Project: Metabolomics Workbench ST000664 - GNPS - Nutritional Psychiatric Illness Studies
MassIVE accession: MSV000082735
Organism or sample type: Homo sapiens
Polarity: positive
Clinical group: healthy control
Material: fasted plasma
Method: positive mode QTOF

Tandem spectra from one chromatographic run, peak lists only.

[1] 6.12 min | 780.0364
- s (> 25 %): 184.0730
- m (5–25 %): 596.4693,720.4649

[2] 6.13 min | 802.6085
- s (> 25 %): 743.4591,744.5511
- m (5–25 %): 184.0724,619.4672

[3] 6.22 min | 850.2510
- s (> 25 %): 355.0695,371.1002,850.2452
- m (5–25 %): 281.0510,341.0178,429.0887,445.1190,815.2097
- w (≤ 5 %): 184.0744,223.0633,266.9994,297.0812,299.0584,415.0377,503.1071,519.1364,577.1340,815.2405

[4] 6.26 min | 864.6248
- s (> 25 %): 806.5656
- m (5–25 %): 184.0732,864.6194

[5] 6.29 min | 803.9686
- s (> 25 %): 184.0735,782.5685,783.5714,784.5757
- m (5–25 %): 185.0766,621.4844,745.4764

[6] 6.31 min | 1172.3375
- s (> 25 %): 758.5660,780.5479,782.5700,804.5508,1172.3376
- m (5–25 %): 184.0739,621.4843,732.5441,745.4838,756.5446,770.5743,783.5634,784.5754,806.5603
- w (≤ 5 %): 721.4711,733.5822,745.4544,758.5270

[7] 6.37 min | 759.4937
- s (> 25 %): 184.0728,185.0756
- m (5–25 %): 125.0001,184.9627,497.3416,757.1353
- w (≤ 5 %): 86.0979,184.8500,496.3389,576.5049

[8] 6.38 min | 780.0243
- s (> 25 %): 184.0738,758.5681,759.5728,760.5747
- m (5–25 %): 185.0757,597.4835,721.4760

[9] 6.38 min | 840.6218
- s (> 25 %): 782.5685
- m (5–25 %): 184.0735,655.5624,840.6180

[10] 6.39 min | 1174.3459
- s (> 25 %): 758.5666,782.5660,783.5756,808.5833
- m (5–25 %): 184.0730,759.5702,760.5751,780.5448,781.5516,784.5765,806.5661,807.5678,830.5657,831.5703,832.5809,1174.3453
- w (≤ 5 %): 809.5755,809.6110

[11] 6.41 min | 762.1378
- s (> 25 %): 184.0733,185.0764,186.0776
- m (5–25 %): 758.5658
- w (≤ 5 %): 125.0002,187.0812

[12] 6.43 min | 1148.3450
- s (> 25 %): 758.5692,780.5498,1148.3383
- m (5–25 %): 184.0735,721.4774,759.5649,781.5556
- w (≤ 5 %): 597.4875

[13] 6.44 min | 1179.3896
- s (> 25 %): 758.5679,808.5834
- m (5–25 %): 184.0731,759.5719,782.5663,783.5704,784.5792
- w (≤ 5 %): 760.5729,809.5878

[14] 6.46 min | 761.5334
- s (> 25 %): 184.0736,185.0765,186.0780
- m (5–25 %): 759.1365
- w (≤ 5 %): 187.0810

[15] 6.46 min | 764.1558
- s (> 25 %): 579.5341,623.5021
- w (≤ 5 %): 184.0728

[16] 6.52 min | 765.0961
- s (> 25 %): 579.5327,580.5369
- m (5–25 %): 184.0737,623.5031,624.5038

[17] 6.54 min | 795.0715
- s (> 25 %): 184.0730,758.5688,759.5666,780.5483,781.5591,783.5728,784.5820,785.5925,786.5897,787.5898
- m (5–25 %): 579.5343,623.5060,721.4707,772.5015,781.5298,782.5515,782.5782,795.0710

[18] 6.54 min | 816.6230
- s (> 25 %): 758.5676
- m (5–25 %): 184.0736,816.6185

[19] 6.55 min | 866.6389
- s (> 25 %): 808.5846
- m (5–25 %): 184.0735,866.6375

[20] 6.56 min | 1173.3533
- s (> 25 %): 746.5668,758.5695,780.5515,782.5652,784.5848,806.5693,808.5799,1173.3444
- m (5–25 %): 184.0730,747.5740,759.5719,781.5525,783.5668,785.5862,796.5867,804.5540,807.5683,830.5672

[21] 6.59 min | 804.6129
- s (> 25 %): 184.0730,746.5671,784.5834
- m (5–25 %): 621.4825,745.4749,782.5675,783.5748,785.5869

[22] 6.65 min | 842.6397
- s (> 25 %): 784.5824
- m (5–25 %): 184.0736,842.6365

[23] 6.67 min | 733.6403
- s (> 25 %): 184.0731,185.0762
- m (5–25 %): 186.0776
- w (≤ 5 %): 715.6005

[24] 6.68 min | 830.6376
- s (> 25 %): 772.5837
- m (5–25 %): 184.0734,647.4984,771.4922

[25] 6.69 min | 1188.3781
- s (> 25 %): 784.5832,785.5861,808.5825
- m (5–25 %): 184.0733,758.5701,759.5777,766.5744,772.5852,773.5842,782.5635,786.5901,806.5670,807.5630,809.5847,810.5934
- w (≤ 5 %): 767.5765,792.5867,796.5814

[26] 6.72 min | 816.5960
- s (> 25 %): 758.5691,816.5991
- m (5–25 %): 184.0739

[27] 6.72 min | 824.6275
- s (> 25 %): 766.5745,824.6159
- m (5–25 %): 184.0737

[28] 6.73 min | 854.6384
- s (> 25 %): 796.5842
- m (5–25 %): 184.0734,854.6357

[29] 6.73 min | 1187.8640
- s (> 25 %): 772.5832,773.5902,784.5839,785.5892,1187.8633
- m (5–25 %): 184.0733,734.5710,758.5645,759.5734,766.5714,796.5825,797.5872,806.5668,807.5735,808.5822,809.5862,810.5952,811.5980

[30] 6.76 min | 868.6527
- s (> 25 %): 810.5986
- m (5–25 %): 184.0730,868.6495

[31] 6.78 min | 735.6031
- s (> 25 %): 184.0748,185.0779
- m (5–25 %): 733.2070
- w (≤ 5 %): 125.0012

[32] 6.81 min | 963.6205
- s (> 25 %): 769.5914,963.6191
- m (5–25 %): 184.0737,768.5927

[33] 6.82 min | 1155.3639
- s (> 25 %): 760.5857,761.5894,768.5835,782.5691,790.5726,1155.3579
- m (5–25 %): 184.0733,757.6000,757.6320,758.5770,762.5993,766.5665,769.5943,772.5768,773.5918,783.5634,784.5822,816.5794

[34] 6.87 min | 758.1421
- s (> 25 %): 184.0739
- w (≤ 5 %): 185.0774

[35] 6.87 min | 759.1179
- s (> 25 %): 184.0733
- m (5–25 %): 185.0766

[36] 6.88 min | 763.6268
- s (> 25 %): 184.0737,185.0768,186.0781
- m (5–25 %): 761.1434
- w (≤ 5 %): 187.0808

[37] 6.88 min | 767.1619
- s (> 25 %): 184.0733
- m (5–25 %): 185.0763,625.5183,626.5214,756.5483
- w (≤ 5 %): 526.3286,758.5741,760.5750,761.5927

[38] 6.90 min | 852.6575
- s (> 25 %): 794.6044
- m (5–25 %): 184.0731,852.6601

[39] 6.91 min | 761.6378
- s (> 25 %): 184.0733,185.0760
- m (5–25 %): 125.0005,184.9630,759.1473
- w (≤ 5 %): 86.0981,496.3389,497.3437

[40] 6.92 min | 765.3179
- s (> 25 %): 184.0724,580.5365,761.5821
- m (5–25 %): 185.0746,186.0783,187.0822,579.5298,624.5347,760.5787,762.5941
- w (≤ 5 %): 578.5211,623.5231,706.4830,735.5737,748.5952,752.5706,761.6218,763.5986

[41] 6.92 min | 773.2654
- s (> 25 %): 184.0736,760.5826,768.5875
- m (5–25 %): 185.0763,761.5887,762.5869,769.5919
- w (≤ 5 %): 763.5947

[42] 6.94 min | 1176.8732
- s (> 25 %): 760.5837,761.5900,782.5651,783.5698,810.5994,811.5964,832.5779,833.5831,1176.8680
- m (5–25 %): 184.0736,723.4917,784.5749,786.5938,834.5998
- w (≤ 5 %): 748.5972,780.5751,808.5883,812.6070

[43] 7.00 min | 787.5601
- s (> 25 %): 184.0734,185.0761
- m (5–25 %): 125.0002,184.9630,785.0773
- w (≤ 5 %): 86.0980,525.3738

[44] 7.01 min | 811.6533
- s (> 25 %): 184.0735,185.0762
- m (5–25 %): 125.0004,808.9990
- w (≤ 5 %): 86.0979,184.9632,525.3728

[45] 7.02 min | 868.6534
- s (> 25 %): 810.5994
- m (5–25 %): 184.0731,868.6520

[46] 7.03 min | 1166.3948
- s (> 25 %): 760.5871,786.5997
- m (5–25 %): 184.0733,761.5855,787.5976

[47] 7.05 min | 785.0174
- s (> 25 %): 184.0740
- m (5–25 %): 185.0759,760.5782,761.5841,782.5671
- w (≤ 5 %): 124.9999

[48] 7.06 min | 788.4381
- s (> 25 %): 184.0740,185.0769
- m (5–25 %): 125.0008,186.0786,786.0776

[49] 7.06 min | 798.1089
- s (> 25 %): 184.0733,786.5971,787.6015
- m (5–25 %): 625.5149,626.5214,749.5076,750.5106,788.6036
- w (≤ 5 %): 185.0758,603.5293

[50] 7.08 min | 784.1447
- s (> 25 %): 184.0726
- m (5–25 %): 782.5691
- w (≤ 5 %): 185.0759,627.5335,760.5864,761.5864,762.5913

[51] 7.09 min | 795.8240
- s (> 25 %): 184.0732,654.5518,786.5985,787.6014
- m (5–25 %): 788.6037
- w (≤ 5 %): 185.0759

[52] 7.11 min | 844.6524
- s (> 25 %): 786.5980
- m (5–25 %): 184.0734,844.6509

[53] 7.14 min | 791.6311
- s (> 25 %): 184.0734,185.0762,186.0785,606.5534,650.5201,774.5990,786.6036
- m (5–25 %): 187.0823,605.5419,613.5146,628.5352,732.5001,733.5494,733.6125,737.5105,748.4961,761.5859,788.6234

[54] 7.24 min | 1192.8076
- s (> 25 %): 1192.8019
- m (5–25 %): 259.1694,786.6006,787.6059,812.6144,813.6174,1007.5862,1063.6492,1119.7144,1175.7721
- w (≤ 5 %): 184.0735,534.5226,535.5285,552.5326,760.5817,788.6005,897.5915,1045.6519

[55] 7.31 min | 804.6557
- s (> 25 %): 746.6050
- m (5–25 %): 184.0732,804.6578

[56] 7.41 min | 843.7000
- s (> 25 %): 785.6501
- m (5–25 %): 184.0735,843.6992
- w (≤ 5 %): 785.5809

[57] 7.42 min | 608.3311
- s (> 25 %): 573.4875,608.3240
- m (5–25 %): 311.2600,313.2760,335.2570,591.4977
- w (≤ 5 %): 261.2198,272.2131,279.1164,280.1199,281.1199,285.2420,336.1814,337.1865,337.2750,338.1906,339.2889,496.1903

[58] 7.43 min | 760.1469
- s (> 25 %): 184.0732
- w (≤ 5 %): 185.0769

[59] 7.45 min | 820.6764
- s (> 25 %): 762.5986
- m (5–25 %): 184.0734

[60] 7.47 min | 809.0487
- s (> 25 %): 184.0724,625.5735,749.5565,788.6111
- m (5–25 %): 625.5161,655.5792,748.5612,749.4920,750.5153,762.5923,787.5926,789.6108,796.6109
- w (≤ 5 %): 603.5445,626.5413,751.5080,786.6034,806.0210
